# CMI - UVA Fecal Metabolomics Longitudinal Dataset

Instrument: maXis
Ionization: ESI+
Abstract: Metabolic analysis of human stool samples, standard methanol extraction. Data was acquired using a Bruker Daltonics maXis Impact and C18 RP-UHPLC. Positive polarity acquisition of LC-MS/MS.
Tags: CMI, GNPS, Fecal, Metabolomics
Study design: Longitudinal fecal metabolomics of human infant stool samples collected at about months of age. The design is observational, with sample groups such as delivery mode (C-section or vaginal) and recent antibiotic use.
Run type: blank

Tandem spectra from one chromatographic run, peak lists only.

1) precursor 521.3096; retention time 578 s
strong (>30%): 521.3122
medium (5-30%): 100.0871 169.0519 224.0637 225.0389 281.0536 300.0610 354.1571 409.1845 519.2966
weak (<5%): 86.0959 115.9659 133.1042 146.0776 150.0998 155.0278 165.0409 165.1256 167.0080 173.0618 175.0087 190.9876 191.1770 193.0833 195.1001 205.1857 211.1310 224.9861 226.0437 227.0419 259.1052 383.3292 410.1967 460.0688 485.3932 519.4380

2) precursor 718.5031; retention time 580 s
strong (>30%): 115.0736 117.0893 137.1091 175.1300 186.1225 351.2274 380.7411 409.2624 438.2834 447.2931 467.3012 467.8144 497.3341 505.3312 525.8553 563.3697
medium (5-30%): 81.0291 87.0425 97.0650 157.1037 189.1628 233.1772 302.2082 313.1997 331.2201 380.2458 389.2464 390.2603 409.7693 496.3277 545.3692 583.3870 612.4333 621.4232 622.4214 679.4667

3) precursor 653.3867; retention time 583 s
strong (>30%): 337.1061 653.3875
medium (5-30%): 227.0892 264.2695 265.2698 282.2798 338.1082 607.3839 631.6390 632.6204
weak (<5%): 82.0622 109.0989 111.0460 111.1189 115.0763 145.1003 187.0960 191.0120 200.1005 225.1648 253.2012 271.1130 273.1152 293.1754 312.2982 315.1352 337.0306 339.1091 375.1590 537.4854 541.2566 603.9064 611.0181 622.5814 650.5912 651.4388

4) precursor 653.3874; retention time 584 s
strong (>30%): 337.1045 653.3892
medium (5-30%): 264.2712 265.2625 338.1073 632.6299 650.6497
weak (<5%): 102.0566 108.0866 136.0749 140.0446 159.0805 162.0704 167.0697 175.1402 195.1049 198.0165 237.1103 280.0815 282.2805 283.2847 285.3058 287.1505 300.0494 316.1839 340.1219 342.9313 363.1407 375.1972 411.2041 449.9529 465.2559 601.5910 631.6045 651.4336 651.5718

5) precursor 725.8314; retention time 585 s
strong (>30%): 725.8252
medium (5-30%): 81.0301 87.0425 95.1224 99.0796 114.9547 117.0666 117.0900 157.1185 160.8527 175.1350 177.1296 186.1231 193.7738 223.0608 233.1745 243.1528 249.0700 264.2661 267.1198 273.1917 286.8700 291.2190 327.0822 343.2243 347.1318 371.2475 437.7887 439.2069 469.0538 495.2719 496.3329 563.3732 592.2325 612.4193 612.9145

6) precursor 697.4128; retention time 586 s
strong (>30%): 697.4138
medium (5-30%): 81.0694
weak (<5%): 95.0439 117.0925 122.0968 128.9585 132.1028 137.0981 157.1206 162.1191 175.1335 179.1057 181.0595 181.0892 183.0293 189.1703 227.0871 231.9822 238.0826 257.0300 262.2616 271.1124 287.1431 307.1111 322.2496 323.1471 323.1866 337.1644 369.3559 371.2941 397.3435 399.1021 402.1851 405.3390 407.2055 532.4066

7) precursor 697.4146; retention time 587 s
strong (>30%): 697.4163
weak (<5%): 93.0694 117.0921 118.0566 124.9873 132.0943 140.0372 140.0755 183.1279 185.0776 194.8918 196.0739 227.0223 239.0902 274.1389 274.2332 287.1444 299.2050 347.2633 351.1258 351.2995 359.1641 375.1594 375.1769 377.2225 381.1970 427.3642 444.6726 464.9102 484.0051 491.2431 609.3824 627.1896 627.4113 694.4636 694.6348

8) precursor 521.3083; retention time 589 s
strong (>30%): 521.3106
medium (5-30%): 115.0746 149.0425 223.0684 225.0387 281.0549 299.0574
weak (<5%): 97.0621 101.0475 111.0407 117.0710 121.1039 123.0792 127.1014 132.1021 147.0696 165.0738 167.0589 168.1114 190.9017 190.9918 191.0673 202.8959 227.0603 227.0850 236.1391 265.0258 267.0073 282.0461 283.0230 307.2087 314.9308 326.9548 335.2371 353.1119 418.7963

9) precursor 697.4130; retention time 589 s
strong (>30%): 697.4163
medium (5-30%): 123.0434
weak (<5%): 93.0683 110.0686 117.0867 137.1071 143.0816 147.1137 159.1166 177.0965 183.0612 197.0339 209.0792 219.1310 227.0951 227.1296 229.1071 255.9173 271.1451 289.1046 290.9673 299.0640 337.1097 353.1651 354.1870 384.1823 391.3785 413.0548 424.3378 486.1456 499.4027 611.9077 652.4309 694.9714 695.5568 695.6497

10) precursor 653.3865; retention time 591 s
strong (>30%): 337.1057 653.3901
medium (5-30%): 264.2668 266.2708 338.1095 632.6309
weak (<5%): 87.0429 115.9624 117.0902 121.0608 133.0995 183.0639 186.1368 227.1263 237.1103 243.0818 251.1223 254.9145 280.1654 283.2641 287.1072 287.1416 301.0638 315.1367 339.1023 448.2798 458.0170 569.5107 581.2875 607.3704 612.3938 621.4077 650.3546 650.6409 651.5552 651.7890

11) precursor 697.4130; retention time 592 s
strong (>30%): 697.4138
medium (5-30%): 81.0690 183.1012 249.1762 296.2533 337.1085 350.7188 423.3614 695.5755
weak (<5%): 97.1014 109.0662 130.0842 137.0539 151.0766 191.1133 197.0754 198.0157 198.2286 210.9907 225.0767 228.0990 255.2068 276.9784 283.2833 309.2637 313.1822 317.1594 332.8376 338.2767 343.0800 381.1817 405.2922 569.7060 599.4992 626.3185 651.4235

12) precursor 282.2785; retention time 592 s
strong (>30%): 83.0855 115.9626 116.9719 210.8833 228.8904 233.9003 243.8890 251.9086 256.8850 261.8921 279.9048
medium (5-30%): 79.0519 84.9420 89.0538 98.9614 109.1027 125.1338 127.0131 133.9747 148.9599 156.1269 159.0146 170.1521 171.1423 179.1037 192.8724 202.8706 220.8755 232.9008 238.8780 248.8976 254.8865 254.9176 259.9007 265.2128 280.2367

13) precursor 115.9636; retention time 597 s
strong (>30%): 115.9625
medium (5-30%): 92.9469

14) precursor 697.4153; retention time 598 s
strong (>30%): 697.4097
medium (5-30%): 190.9025 695.2344
weak (<5%): 85.9464 95.0823 115.0738 117.0734 125.0536 137.0948 140.0693 149.1325 172.0546 177.0151 215.1682 225.0737 227.1242 251.0059 257.1474 272.1225 287.1543 299.0668 316.1773 343.1679 351.2180 358.8133 391.1254 415.0330 442.3568 447.1703 452.2340 555.4008 612.4174 637.3842 647.3706 695.3015 695.5752
